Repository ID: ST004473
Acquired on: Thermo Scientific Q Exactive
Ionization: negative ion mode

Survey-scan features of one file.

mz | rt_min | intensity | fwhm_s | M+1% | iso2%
128.892 | 7.14 | 1.0e5 | 9 | - | -
248.973 | 7.14 | 9.9e4 | 120 | - | -
166.836 | 7.14 | 9.7e4 | 9 | - | -
122.025 | 7.14 | 8.2e4 | 10 | - | -
335.125 | 7.14 | 7.7e4 | 11 | - | -
222.991 | 7.14 | 7.1e4 | 6 | - | -
257.925 | 7.14 | 6.9e4 | 10 | - | -
126.056 | 7.14 | 6.8e4 | 14 | - | -
365.012 | 7.14 | 6.5e4 | 7 | - | -
167.997 | 7.14 | 6.3e4 | 10 | - | -
145.087 | 7.14 | 5.4e4 | 30 | - | -
259.921 | 7.14 | 4.8e4 | 6 | - | -
141.056 | 7.14 | 4.7e4 | 81 | - | -
88.998 | 7.14 | 4.7e4 | 20 | - | -
171.056 | 7.14 | 4.4e4 | 11 | - | -
297.153 | 7.14 | 4.2e4 | 89 | - | -
263.097 | 7.14 | 4.0e4 | 24 | - | -
128.901 | 7.14 | 3.4e4 | 26 | - | -
155.911 | 7.16 | 4.1e5 | 7 | - | -
162.842 | 7.16 | 3.1e5 | 10 | - | -
173.004 | 7.16 | 3.1e5 | 14 | - | -
236.045 | 7.16 | 3.0e5 | 13 | - | -
164.839 | 7.16 | 3.0e5 | 10 | - | -
157.908 | 7.16 | 2.9e5 | 6 | - | -
135.895 | 7.16 | 2.7e5 | 19 | - | -
122.061 | 7.16 | 2.6e5 | 11 | - | -
130.957 | 7.16 | 2.5e5 | 18 | - | -
98.967 | 7.16 | 2.4e5 | 26 | - | -
171.103 | 7.16 | 2.4e5 | 220 | 12 | -
287.034 | 7.16 | 2.3e5 | 7 | - | -
144.045 | 7.16 | 2.2e5 | 61 | - | -
148.040 | 7.16 | 1.9e5 | 68 | 20 | -
158.061 | 7.16 | 1.9e5 | 35 | - | -
150.887 | 7.16 | 1.8e5 | 17 | - | -
276.978 | 7.16 | 1.8e5 | 7 | - | -
312.909 | 7.16 | 1.7e5 | 13 | 21 | 49
187.039 | 7.16 | 1.6e5 | 11 | - | -
164.838 | 7.16 | 1.4e5 | 10 | - | -
225.026 | 7.16 | 1.4e5 | 9 | - | -
175.001 | 7.16 | 1.2e5 | 11 | - | -
166.835 | 7.16 | 1.1e5 | 11 | - | -
329.081 | 7.16 | 1.1e5 | 6 | - | -
329.923 | 7.16 | 1.1e5 | 9 | - | -
130.996 | 7.16 | 1.0e5 | 20 | - | -
188.023 | 7.16 | 9.2e4 | 10 | - | -
94.030 | 7.16 | 9.1e4 | 45 | - | -
136.040 | 7.16 | 8.9e4 | 26 | - | -
205.047 | 7.16 | 8.7e4 | 10 | - | -
278.975 | 7.16 | 8.2e4 | 7 | - | -
162.020 | 7.16 | 8.2e4 | 125 | - | -
145.041 | 7.16 | 8.0e4 | 22 | - | -
300.968 | 7.16 | 7.6e4 | 9 | - | -
132.954 | 7.16 | 7.3e4 | 56 | - | -
226.014 | 7.16 | 7.3e4 | 7 | - | -
82.030 | 7.16 | 7.2e4 | 123 | - | -
137.987 | 7.16 | 6.5e4 | 11 | - | -
147.031 | 7.16 | 6.0e4 | 10 | - | -
222.968 | 7.16 | 6.0e4 | 10 | - | -
114.056 | 7.16 | 5.7e4 | 38 | - | -
168.832 | 7.16 | 5.4e4 | 9 | - | -
102.056 | 7.16 | 4.9e4 | 49 | - | -
80.965 | 7.16 | 4.8e4 | 13 | - | -
275.981 | 7.16 | 4.8e4 | 6 | - | -
160.040 | 7.16 | 4.7e4 | 19 | - | -
123.020 | 7.16 | 4.7e4 | 14 | - | -
167.054 | 7.16 | 4.7e4 | 13 | - | -
231.062 | 7.16 | 4.6e4 | 11 | - | -
311.912 | 7.16 | 4.4e4 | 9 | - | -
144.030 | 7.16 | 4.1e4 | 11 | - | -
208.061 | 7.16 | 4.0e4 | 7 | - | -
172.088 | 7.16 | 3.7e4 | 33 | - | -
210.932 | 7.19 | 3.6e5 | 17 | - | -
138.020 | 7.19 | 2.9e5 | 280 | - | -
184.927 | 7.19 | 2.7e5 | 6 | - | -
146.025 | 7.19 | 2.4e5 | 30 | - | -
152.884 | 7.19 | 1.8e5 | 14 | - | -
205.050 | 7.19 | 1.8e5 | 20 | - | -
220.031 | 7.19 | 1.8e5 | 14 | - | -
223.029 | 7.19 | 1.3e5 | 10 | - | -
210.842 | 7.19 | 1.2e5 | 13 | - | -
132.900 | 7.19 | 1.0e5 | 17 | - | -
116.080 | 7.19 | 7.6e4 | 97 | - | -
149.024 | 7.19 | 7.2e4 | 49 | - | -
233.045 | 7.19 | 7.0e4 | 11 | - | -
137.892 | 7.19 | 6.9e4 | 20 | - | -
194.046 | 7.19 | 6.6e4 | 10 | - | -
192.030 | 7.19 | 6.5e4 | 13 | - | -
207.047 | 7.19 | 6.4e4 | 16 | - | -
120.045 | 7.19 | 5.7e4 | 20 | - | -
272.795 | 7.19 | 5.5e4 | 13 | - | -
165.837 | 7.19 | 5.4e4 | 11 | - | -
326.760 | 7.19 | 5.2e4 | 11 | - | -
328.757 | 7.19 | 4.8e4 | 10 | - | -
227.023 | 7.19 | 4.3e4 | 6 | - | -
284.775 | 7.19 | 4.0e4 | 13 | - | -
104.034 | 7.19 | 3.5e4 | 71 | - | -
209.949 | 7.21 | 4.1e5 | 9 | 10 | 13
250.982 | 7.21 | 1.6e5 | 20 | - | -
266.804 | 7.21 | 1.2e5 | 11 | - | -
154.881 | 7.21 | 6.8e4 | 14 | - | -
182.057 | 7.21 | 6.3e4 | 35 | - | -
212.839 | 7.21 | 5.8e4 | 13 | - | -
148.952 | 7.21 | 5.6e4 | 121 | - | -
163.840 | 7.21 | 5.5e4 | 11 | - | -
100.004 | 7.21 | 5.2e4 | 98 | - | -
173.045 | 7.21 | 4.6e4 | 7 | - | -
211.036 | 7.21 | 4.5e4 | 29 | - | -
189.036 | 7.21 | 4.1e4 | 14 | - | -
76.959 | 7.21 | 4.0e4 | 54 | - | -
203.046 | 7.21 | 3.8e4 | 19 | - | -
123.056 | 7.21 | 3.6e4 | 86 | - | -
110.976 | 7.21 | 3.4e4 | 6 | - | -
199.170 | 7.24 | 3.3e5 | 283 | - | -
154.062 | 7.24 | 2.9e5 | 38 | - | -
268.801 | 7.24 | 2.0e5 | 14 | - | -
209.934 | 7.24 | 8.8e4 | 17 | - | -
128.045 | 7.24 | 6.9e4 | 169 | - | -
189.861 | 7.24 | 6.5e4 | 10 | - | -
213.052 | 7.24 | 5.0e4 | 27 | - | -
246.913 | 7.24 | 4.4e4 | 11 | - | -
76.039 | 7.24 | 4.0e4 | 40 | - | -
293.029 | 7.24 | 3.5e4 | 10 | - | -
74.024 | 7.26 | 2.5e5 | 36 | - | -
270.798 | 7.26 | 1.2e5 | 13 | - | -
134.036 | 7.26 | 9.3e4 | 70 | - | -
165.050 | 7.26 | 4.8e4 | 75 | - | -
89.035 | 7.26 | 4.6e4 | 39 | - | -
124.040 | 7.26 | 3.9e4 | 93 | - | -
243.082 | 7.28 | 3.3e5 | 35 | - | -
265.075 | 7.28 | 1.4e5 | 170 | - | -
263.063 | 7.28 | 1.2e5 | 13 | - | -
140.963 | 7.28 | 1.1e5 | 27 | - | -
252.979 | 7.28 | 6.3e4 | 23 | - | -
76.970 | 7.31 | 3.2e5 | 91 | - | -
95.980 | 7.31 | 1.9e5 | 74 | - | -
74.962 | 7.31 | 1.0e5 | 61 | - | -
235.954 | 7.31 | 9.7e4 | 67 | - | -
232.925 | 7.31 | 6.4e4 | 33 | - | -
286.912 | 7.31 | 5.4e4 | 24 | - | -
248.838 | 7.31 | 4.4e4 | 15 | - | -
89.043 | 7.33 | 1.5e5 | 36 | - | -
156.001 | 7.33 | 1.2e5 | 118 | - | -
95.010 | 7.33 | 4.7e4 | 10 | - | -
183.069 | 7.33 | 4.2e4 | 55 | - | -
157.006 | 7.33 | 4.1e4 | 52 | - | -
306.058 | 7.36 | 1.7e5 | 9 | - | -
111.020 | 7.36 | 1.7e5 | 226 | - | -
235.072 | 7.36 | 1.5e5 | 10 | - | -
110.025 | 7.36 | 6.5e4 | 29 | - | -
250.835 | 7.36 | 6.4e4 | 14 | - | -
94.951 | 7.36 | 5.6e4 | 35 | - | -
303.084 | 7.36 | 4.8e4 | 7 | - | -
192.876 | 7.36 | 3.5e4 | 17 | - | -
129.092 | 7.38 | 4.2e5 | 108 | - | -
119.947 | 7.38 | 3.7e5 | 67 | - | -
112.986 | 7.38 | 2.6e5 | 96 | - | -
389.291 | 7.38 | 1.9e5 | 87 | 26 | -
121.944 | 7.38 | 1.3e5 | 61 | - | -
98.061 | 7.38 | 9.8e4 | 15 | - | -
141.069 | 7.38 | 8.8e4 | 9 | - | -
256.851 | 7.38 | 5.4e4 | 22 | - | -
321.103 | 7.38 | 5.0e4 | 9 | - | -
151.063 | 7.38 | 4.7e4 | 29 | - | -
165.019 | 7.38 | 4.1e4 | 96 | - | -
132.921 | 7.38 | 3.8e4 | 32 | - | -
228.026 | 7.38 | 3.5e4 | 29 | - | -
246.056 | 7.40 | 3.7e5 | 41 | - | -
142.051 | 7.40 | 2.6e5 | 16 | 13 | -
258.848 | 7.40 | 6.1e4 | 23 | - | -
135.031 | 7.40 | 5.8e4 | 26 | - | -
157.077 | 7.40 | 3.9e4 | 16 | - | -
326.111 | 7.43 | 8.1e4 | 10 | - | -
115.071 | 7.45 | 2.3e5 | 364 | - | -
302.066 | 7.45 | 9.0e4 | 9 | - | -
156.005 | 7.45 | 5.2e4 | 117 | - | -
198.892 | 7.48 | 1.0e5 | 35 | - | -
261.067 | 7.48 | 8.6e4 | 30 | - | -
200.889 | 7.48 | 6.8e4 | 41 | - | -
134.973 | 7.48 | 4.3e4 | 81 | - | -
176.984 | 7.50 | 1.4e5 | 77 | - | -
96.977 | 7.50 | 1.2e5 | 71 | - | -
144.111 | 7.50 | 9.3e4 | 271 | - | -
238.885 | 7.50 | 6.9e4 | 39 | - | -
234.981 | 7.50 | 6.9e4 | 165 | - | -
95.010 | 7.50 | 5.7e4 | 47 | - | -
240.882 | 7.50 | 4.7e4 | 44 | - | -
304.857 | 7.50 | 4.4e4 | 39 | - | -
96.985 | 7.50 | 3.8e4 | 64 | - | -
86.000 | 7.55 | 1.5e5 | 120 | - | -
156.965 | 7.60 | 7.5e4 | 58 | - | -
232.979 | 7.62 | 4.5e4 | 76 | - | -
176.002 | 7.65 | 1.0e5 | 15 | - | -
156.998 | 7.65 | 7.6e4 | 103 | - | -
95.976 | 7.65 | 3.9e4 | 46 | - | -
159.066 | 7.67 | 5.7e4 | 91 | - | -
126.905 | 7.70 | 3.8e5 | 61 | - | -
136.991 | 7.70 | 5.2e4 | 176 | - | -
97.004 | 7.72 | 6.9e4 | 9 | - | -
114.031 | 7.72 | 6.9e4 | 9 | - | -
214.996 | 7.72 | 4.3e4 | 9 | - | -
173.957 | 7.72 | 4.0e4 | 67 | - | -
255.089 | 7.74 | 1.4e5 | 9 | - | -
435.153 | 7.74 | 9.0e4 | 7 | - | -
375.131 | 7.74 | 7.5e4 | 9 | - | -
185.043 | 7.77 | 7.4e4 | 10 | - | -
94.951 | 7.77 | 5.1e4 | 12 | - | -
114.936 | 7.77 | 3.6e4 | 13 | - | -
180.041 | 7.77 | 3.5e4 | 65 | - | -
151.061 | 7.79 | 6.1e4 | 55 | - | -
145.051 | 7.82 | 6.9e4 | 51 | - | -
313.098 | 7.82 | 5.4e4 | 10 | - | -
182.923 | 7.82 | 5.1e4 | 55 | - | -
141.070 | 7.89 | 1.4e5 | 37 | - | -
359.152 | 7.89 | 8.5e4 | 12 | 20 | -
262.929 | 7.89 | 4.5e4 | 51 | - | -
307.113 | 7.91 | 5.7e4 | 12 | - | -
205.098 | 7.94 | 1.4e5 | 9 | - | -
235.073 | 7.94 | 4.7e4 | 12 | - | -
180.926 | 7.96 | 1.6e5 | 54 | - | -
142.996 | 7.96 | 6.3e4 | 84 | - | -
352.863 | 7.96 | 3.7e4 | 51 | - | -
222.937 | 7.99 | 7.9e4 | 71 | - | -
281.108 | 7.99 | 5.6e4 | 18 | - | -
210.041 | 7.99 | 5.4e4 | 12 | - | -
268.925 | 7.99 | 3.8e4 | 51 | - | -
286.891 | 8.01 | 6.9e4 | 50 | - | -
163.082 | 8.01 | 5.0e4 | 22 | - | -
182.989 | 8.01 | 3.8e4 | 83 | - | -
118.952 | 8.08 | 4.2e4 | 52 | - | -
151.061 | 8.11 | 5.1e4 | 9 | - | -
145.971 | 8.11 | 4.9e4 | 55 | - | -
246.898 | 8.13 | 1.0e5 | 48 | - | -
218.006 | 8.16 | 1.0e5 | 32 | - | -
310.935 | 8.18 | 4.5e4 | 51 | - | -
259.113 | 8.23 | 9.1e4 | 14 | - | -
151.026 | 8.23 | 5.3e4 | 11 | - | -
140.963 | 8.25 | 1.1e5 | 39 | - | -
132.046 | 8.25 | 4.9e4 | 14 | - | -
194.046 | 8.28 | 1.3e5 | 12 | - | -
244.100 | 8.28 | 1.0e5 | 12 | - | -
183.005 | 8.28 | 9.6e4 | 152 | - | -
298.044 | 8.28 | 9.1e4 | 12 | - | -
278.059 | 8.28 | 8.2e4 | 9 | - | -
320.026 | 8.28 | 6.4e4 | 12 | - | -
262.067 | 8.28 | 4.1e4 | 13 | - | -
302.060 | 8.28 | 4.1e4 | 12 | - | -
88.040 | 8.30 | 3.8e5 | 13 | - | -
171.114 | 8.30 | 2.9e5 | 9 | 6 | -
303.081 | 8.30 | 2.5e5 | 9 | - | -
322.077 | 8.30 | 2.5e5 | 10 | 8 | -
240.085 | 8.30 | 2.4e5 | 12 | 11 | -
276.062 | 8.30 | 2.4e5 | 12 | - | -
322.089 | 8.30 | 1.8e5 | 12 | - | -
219.101 | 8.30 | 1.5e5 | 10 | - | -
459.196 | 8.30 | 9.1e4 | 9 | - | -
318.029 | 8.30 | 7.8e4 | 7 | - | -
382.110 | 8.30 | 7.8e4 | 13 | - | -
364.124 | 8.30 | 7.3e4 | 10 | - | -
346.050 | 8.30 | 6.9e4 | 12 | - | -
445.200 | 8.30 | 6.7e4 | 6 | - | -
321.081 | 8.30 | 6.4e4 | 10 | - | -
250.145 | 8.30 | 6.0e4 | 151 | - | -
151.061 | 8.30 | 5.9e4 | 27 | - | -
99.045 | 8.30 | 5.0e4 | 120 | - | -
344.071 | 8.30 | 4.8e4 | 13 | - | -
94.005 | 8.33 | 9.8e4 | 117 | - | -
197.020 | 8.33 | 5.5e4 | 117 | - | -
316.072 | 8.33 | 3.5e4 | 10 | - | -
144.103 | 8.35 | 4.1e5 | 14 | 7 | -
217.999 | 8.35 | 1.3e5 | 9 | - | -
368.032 | 8.35 | 3.9e4 | 14 | - | -
136.863 | 8.35 | 3.6e4 | 7 | - | -
127.001 | 8.37 | 1.7e5 | 114 | - | -
181.073 | 8.37 | 1.5e5 | 9 | - | -
336.136 | 8.40 | 8.3e4 | 13 | - | -
305.018 | 8.45 | 4.0e4 | 9 | - | -
240.964 | 8.45 | 4.0e4 | 48 | - | -
246.981 | 8.47 | 1.1e5 | 54 | - | -
322.968 | 8.47 | 4.1e4 | 17 | - | -
143.991 | 8.50 | 1.2e5 | 52 | - | -
256.996 | 8.50 | 6.4e4 | 33 | - | -
286.974 | 8.50 | 5.4e4 | 52 | - | -
334.897 | 8.50 | 4.9e4 | 19 | - | -
162.960 | 8.52 | 2.0e5 | 60 | - | -
228.932 | 8.52 | 1.7e5 | 52 | - | -
139.015 | 8.52 | 6.5e4 | 16 | - | -
101.981 | 8.52 | 6.5e4 | 63 | - | -
206.950 | 8.52 | 3.7e4 | 49 | - | -
204.971 | 8.54 | 2.2e5 | 55 | - | -
152.996 | 8.54 | 2.1e5 | 10 | - | -
188.939 | 8.54 | 1.1e5 | 55 | - | -
270.943 | 8.54 | 9.8e4 | 55 | - | -
294.904 | 8.54 | 5.9e4 | 52 | - | -
204.913 | 8.54 | 4.7e4 | 49 | - | -
280.957 | 8.54 | 4.5e4 | 42 | - | -
207.945 | 8.54 | 4.0e4 | 20 | - | -
123.989 | 8.59 | 7.1e4 | 73 | - | -
190.026 | 8.59 | 3.5e4 | 60 | - | -
123.902 | 8.62 | 3.4e5 | 86 | - | -
225.065 | 8.62 | 2.8e5 | 4 | 19 | -
130.061 | 8.62 | 1.3e5 | 118 | - | -
145.051 | 8.62 | 6.5e4 | 9 | - | -
331.029 | 8.62 | 5.9e4 | 7 | - | -
99.047 | 8.62 | 4.9e4 | 120 | - | -
307.068 | 8.64 | 1.1e5 | 18 | - | -
141.071 | 8.64 | 1.0e5 | 8 | - | -
72.009 | 8.64 | 8.2e4 | 11 | - | -
283.023 | 8.64 | 5.3e4 | 11 | - | -
367.089 | 8.64 | 4.0e4 | 17 | - | -
236.953 | 8.64 | 3.6e4 | 134 | - | -
116.035 | 8.66 | 3.7e5 | 6 | - | -
116.929 | 8.66 | 3.3e5 | 54 | - | -
261.041 | 8.66 | 1.8e5 | 13 | - | -
288.060 | 8.66 | 7.9e4 | 13 | - | -
232.069 | 8.66 | 7.6e4 | 28 | - | -
160.062 | 8.66 | 7.3e4 | 17 | - | -
159.093 | 8.66 | 6.1e4 | 15 | - | -
155.071 | 8.66 | 5.7e4 | 203 | - | -
278.000 | 8.66 | 5.4e4 | 21 | - | -
219.007 | 8.66 | 4.6e4 | 46 | - | -
157.077 | 8.66 | 4.6e4 | 26 | - | -
132.868 | 8.69 | 4.2e5 | 7 | - | -
130.051 | 8.69 | 1.5e5 | 23 | - | -
306.084 | 8.69 | 1.0e5 | 21 | - | -
114.020 | 8.69 | 9.9e4 | 123 | - | -
429.154 | 8.69 | 8.6e4 | 10 | - | -
220.996 | 8.69 | 8.3e4 | 47 | - | -
299.071 | 8.69 | 7.5e4 | 8 | - | -
457.097 | 8.69 | 7.3e4 | 17 | - | -
180.067 | 8.69 | 6.1e4 | 34 | - | -
341.031 | 8.69 | 5.2e4 | 17 | - | -
165.056 | 8.69 | 4.9e4 | 11 | - | -
407.172 | 8.69 | 4.9e4 | 7 | - | -
108.022 | 8.69 | 4.0e4 | 14 | - | -
250.982 | 8.69 | 3.7e4 | 15 | - | -
147.031 | 8.69 | 3.5e4 | 11 | - | -
260.060 | 8.71 | 3.9e5 | 14 | 11 | -
329.151 | 8.71 | 3.3e5 | 13 | 19 | -
390.144 | 8.71 | 3.3e5 | 10 | 20 | -
222.030 | 8.71 | 3.0e5 | 20 | - | -
322.061 | 8.71 | 2.9e5 | 18 | 15 | -
286.067 | 8.71 | 2.0e5 | 20 | - | -
204.080 | 8.71 | 1.4e5 | 11 | - | -
412.126 | 8.71 | 1.4e5 | 10 | - | -
417.323 | 8.71 | 1.2e5 | 115 | - | -
145.051 | 8.71 | 1.1e5 | 6 | - | -
280.050 | 8.71 | 1.1e5 | 21 | - | -
253.033 | 8.71 | 1.0e5 | 23 | - | -
127.897 | 8.71 | 8.7e4 | 24 | - | -
114.936 | 8.71 | 6.5e4 | 8 | - | -
263.038 | 8.71 | 6.5e4 | 13 | - | -
484.102 | 8.71 | 6.3e4 | 10 | - | -
130.066 | 8.71 | 6.2e4 | 14 | - | -
200.048 | 8.71 | 5.5e4 | 13 | - | -
379.045 | 8.71 | 5.5e4 | 13 | - | -
228.205 | 8.71 | 5.0e4 | 6 | - | -
448.102 | 8.71 | 4.7e4 | 7 | - | -
267.233 | 8.71 | 4.5e4 | 11 | - | -
262.023 | 8.71 | 4.3e4 | 14 | - | -
211.134 | 8.71 | 4.3e4 | 17 | - | -
472.147 | 8.71 | 4.0e4 | 11 | - | -
186.056 | 8.71 | 3.9e4 | 8 | - | -
589.161 | 8.71 | 3.7e4 | 8 | - | -
169.050 | 8.71 | 3.6e4 | 24 | - | -
171.139 | 8.73 | 4.0e5 | 374 | 13 | -
249.049 | 8.73 | 3.6e5 | 20 | 11 | -
125.900 | 8.73 | 3.5e5 | 21 | - | -
119.050 | 8.73 | 3.5e5 | 14 | 10 | -
134.865 | 8.73 | 3.2e5 | 21 | - | -
142.066 | 8.73 | 3.0e5 | 14 | - | -
248.054 | 8.73 | 2.2e5 | 18 | 20 | 19
368.162 | 8.73 | 2.0e5 | 8 | 27 | -
72.009 | 8.73 | 1.8e5 | 7 | - | -
202.990 | 8.73 | 1.7e5 | 11 | - | -
280.013 | 8.73 | 1.1e5 | 17 | - | -
262.049 | 8.73 | 1.1e5 | 18 | - | -
391.125 | 8.73 | 1.0e5 | 14 | - | -
328.078 | 8.73 | 9.9e4 | 20 | - | -
224.027 | 8.73 | 9.7e4 | 15 | - | -
238.040 | 8.73 | 9.7e4 | 23 | - | -
550.149 | 8.73 | 8.4e4 | 8 | - | -
433.136 | 8.73 | 8.0e4 | 10 | - | -
302.107 | 8.73 | 7.8e4 | 14 | - | -
338.037 | 8.73 | 6.9e4 | 14 | - | -
158.939 | 8.73 | 6.8e4 | 18 | - | -
385.071 | 8.73 | 6.6e4 | 11 | - | -
344.027 | 8.73 | 6.0e4 | 17 | - | -
538.193 | 8.73 | 5.6e4 | 7 | - | -
282.008 | 8.73 | 5.5e4 | 15 | - | -
577.205 | 8.73 | 5.4e4 | 11 | - | -
239.060 | 8.73 | 5.3e4 | 17 | - | -
98.949 | 8.73 | 5.2e4 | 34 | - | -
449.084 | 8.73 | 5.1e4 | 10 | - | -
385.109 | 8.73 | 4.8e4 | 14 | - | -
367.107 | 8.73 | 4.7e4 | 10 | - | -
168.030 | 8.73 | 4.4e4 | 118 | - | -
136.862 | 8.73 | 4.2e4 | 31 | - | -
166.062 | 8.73 | 4.1e4 | 33 | - | -
117.035 | 8.73 | 4.1e4 | 17 | - | -
118.066 | 8.76 | 3.1e5 | 15 | - | -
